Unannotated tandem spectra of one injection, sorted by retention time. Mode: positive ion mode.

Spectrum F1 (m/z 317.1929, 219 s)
mz	Height
145.0208	38
315.1722	86
317.1922	999

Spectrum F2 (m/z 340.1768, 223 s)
mz	Height
340.1774	999

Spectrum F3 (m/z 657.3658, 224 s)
mz	Height
657.3669	999

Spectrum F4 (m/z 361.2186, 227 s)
mz	Height
359.2018	120
361.2183	999

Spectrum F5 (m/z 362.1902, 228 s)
mz	Height
303.1689	999

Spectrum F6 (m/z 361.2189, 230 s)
mz	Height
233.0688	31
359.2015	50
361.2182	999

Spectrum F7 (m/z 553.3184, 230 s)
mz	Height
551.3046	33
553.3187	999

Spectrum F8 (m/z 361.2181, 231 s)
mz	Height
359.1993	44
361.2174	999

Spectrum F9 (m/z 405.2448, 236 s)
mz	Height
367.0202	32
403.2189	74
405.2444	999

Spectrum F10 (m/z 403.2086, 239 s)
mz	Height
403.2245	999
403.7082	474

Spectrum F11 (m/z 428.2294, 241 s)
mz	Height
133.0803	48
189.0442	51
425.7257	50
426.2173	66
428.2280	999

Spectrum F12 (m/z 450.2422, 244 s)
mz	Height
133.0849	39
447.7378	49
448.2462	39
450.2400	999

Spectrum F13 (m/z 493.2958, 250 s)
mz	Height
133.0878	123
166.0884	104
177.1118	119
262.1215	95
491.2652	266
491.7549	101
493.2972	999

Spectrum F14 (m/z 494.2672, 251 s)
mz	Height
233.0620	36
491.2627	60
491.7614	113
492.2690	37
494.2675	999

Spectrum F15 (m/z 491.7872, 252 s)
mz	Height
133.0838	999
177.1171	515
469.2457	520

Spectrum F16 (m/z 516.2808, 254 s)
mz	Height
133.0852	44
166.0872	54
513.2726	50
513.7800	53
516.2797	999

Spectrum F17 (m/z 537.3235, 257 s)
mz	Height
133.0854	327
144.0761	225
166.0911	355
177.1110	267
513.2851	247
535.2852	875
535.7863	654
537.3217	999

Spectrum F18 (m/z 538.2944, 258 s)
mz	Height
144.0741	64
535.7856	54
536.2844	39
538.2964	999

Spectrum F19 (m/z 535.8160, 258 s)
mz	Height
133.0889	861
144.0783	999
166.0935	892

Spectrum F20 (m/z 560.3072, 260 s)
mz	Height
133.0875	45
144.0776	43
557.8019	71
558.2871	49
560.3095	999

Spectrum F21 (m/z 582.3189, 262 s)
mz	Height
144.0775	45
582.3207	999

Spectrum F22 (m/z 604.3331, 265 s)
mz	Height
133.0846	77
166.0879	67
601.3163	53
604.3347	999

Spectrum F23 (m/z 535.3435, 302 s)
mz	Height
397.1929	40
535.3443	999

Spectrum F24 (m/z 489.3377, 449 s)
mz	Height
383.1526	70
401.1609	81
419.1721	113
421.3313	45
437.1730	47
489.3365	999

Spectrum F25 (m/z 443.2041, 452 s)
mz	Height
142.9393	167
195.0558	30
363.2460	57
383.1556	33
441.2545	22
443.2037	999

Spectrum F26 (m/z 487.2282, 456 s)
mz	Height
142.9359	101
195.0553	48
365.1454	166
367.2791	149
383.1522	246
384.1528	68
401.1652	194
407.2735	65
419.1750	443
420.1759	125
437.1838	132
438.1971	46
442.1888	61
487.2281	999

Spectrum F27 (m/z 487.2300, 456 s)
mz	Height
142.9381	108
365.1455	225
366.1485	83
367.2781	96
383.1525	220
384.1552	77
401.1623	235
402.1698	88
407.2767	54
419.1763	364
420.1805	79
437.1857	153
487.2299	999

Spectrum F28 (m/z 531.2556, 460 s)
mz	Height
142.9359	79
383.1533	58
411.3082	168
413.2620	52
452.2917	48
531.2575	999

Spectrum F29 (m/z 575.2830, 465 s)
mz	Height
455.3306	103
457.3325	34
495.3208	31
575.2833	999

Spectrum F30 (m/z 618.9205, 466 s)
mz	Height
499.3590	999
500.3641	568
559.3809	603

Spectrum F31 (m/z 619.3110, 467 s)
mz	Height
495.3269	9
499.3586	67
500.3642	25
501.3537	13
539.3568	21
619.3096	999

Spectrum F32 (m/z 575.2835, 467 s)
mz	Height
142.9383	39
177.1091	44
455.3358	135
456.3395	45
471.3235	38
495.3235	64
575.2843	999

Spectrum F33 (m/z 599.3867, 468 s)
mz	Height
517.3715	999
518.3735	324
519.3726	90
520.3788	29
599.3873	185

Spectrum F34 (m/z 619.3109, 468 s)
mz	Height
133.0910	10
499.3604	62
500.3604	28
540.3643	11
619.3108	999

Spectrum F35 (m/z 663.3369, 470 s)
mz	Height
543.3846	68
544.3904	25
563.3918	17
663.3365	999

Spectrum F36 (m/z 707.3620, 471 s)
mz	Height
607.4319	38
707.3629	999

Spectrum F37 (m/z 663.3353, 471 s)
mz	Height
543.3860	75
544.3903	20
661.4064	26
663.3356	999

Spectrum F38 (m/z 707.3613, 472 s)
mz	Height
157.1044	33
587.4202	40
605.4180	27
607.4326	32
705.4245	50
707.3604	999

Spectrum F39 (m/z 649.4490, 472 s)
mz	Height
600.3853	55
649.4480	999

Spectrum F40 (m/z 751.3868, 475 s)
mz	Height
751.3870	999
751.4771	191

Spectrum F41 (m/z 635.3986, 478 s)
mz	Height
309.2765	140
310.2822	55
337.1989	64
632.9001	57
633.3312	91
635.3978	999

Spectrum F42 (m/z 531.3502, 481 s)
mz	Height
529.3091	43
529.8135	39
531.3502	999

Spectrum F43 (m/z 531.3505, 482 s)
mz	Height
529.3224	24
531.3488	999

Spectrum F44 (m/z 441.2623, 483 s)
mz	Height
227.1966	478
438.7590	434
441.2592	999

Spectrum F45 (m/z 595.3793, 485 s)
mz	Height
145.1188	50
595.3774	999

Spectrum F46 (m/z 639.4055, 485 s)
mz	Height
177.1130	37
639.4044	999

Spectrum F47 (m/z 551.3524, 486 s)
mz	Height
551.3517	999

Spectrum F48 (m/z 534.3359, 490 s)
mz	Height
133.0875	50
144.0773	28
166.0880	68
177.1104	50
333.1871	40
531.3328	30
531.3799	31
531.8267	27
532.3376	40
534.3352	999

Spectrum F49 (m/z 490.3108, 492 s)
mz	Height
133.0860	21
144.0794	19
166.0886	16
221.1390	15
289.1601	22
333.1860	65
377.2174	18
419.2116	22
437.2371	15
487.3073	39
487.8026	29
488.3014	16
488.3676	20
490.3101	999

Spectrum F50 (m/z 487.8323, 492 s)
mz	Height
133.0865	999
144.0752	448
166.0896	633
177.1123	879
178.1157	377
221.1331	498
247.2046	566
289.1634	697
377.2067	761
419.2256	384

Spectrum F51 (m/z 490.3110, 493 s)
mz	Height
144.0766	37
166.0922	39
177.1136	44
289.1631	39
333.1904	36
419.2282	43
487.3064	38
488.3557	60
490.3106	999

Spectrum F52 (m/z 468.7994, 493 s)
mz	Height
133.0854	49
166.0875	49
177.1108	48
333.1913	67
385.1767	171
466.3075	73
468.7997	999

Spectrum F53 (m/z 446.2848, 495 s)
mz	Height
177.1059	36
251.0707	42
333.1886	61
377.2080	77
443.2689	34
443.3358	45
443.7732	83
444.2816	40
444.3385	60
446.2833	999

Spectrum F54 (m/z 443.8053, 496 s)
mz	Height
121.0639	786
133.0800	999
177.1091	664
333.1969	944

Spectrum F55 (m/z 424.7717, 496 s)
mz	Height
309.2785	270
324.3225	304
383.1768	367
385.1761	733
424.7719	999

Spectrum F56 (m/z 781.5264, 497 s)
mz	Height
781.5267	999

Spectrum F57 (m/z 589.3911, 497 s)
mz	Height
147.0748	39
165.0927	53
177.1118	45
247.2051	43
291.2288	66
586.3676	73
587.3658	55
587.7014	63
589.3910	999

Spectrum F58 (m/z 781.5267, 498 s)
mz	Height
781.4015	15
781.5276	999

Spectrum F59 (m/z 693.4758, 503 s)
mz	Height
693.4739	999

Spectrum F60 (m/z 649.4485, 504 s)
mz	Height
145.1208	21
647.3957	24
649.4478	999

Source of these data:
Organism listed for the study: Homo sapiens
Instrument: maXis
Material: child mattress dust
Health: no asthma
Study: Mattress Dust
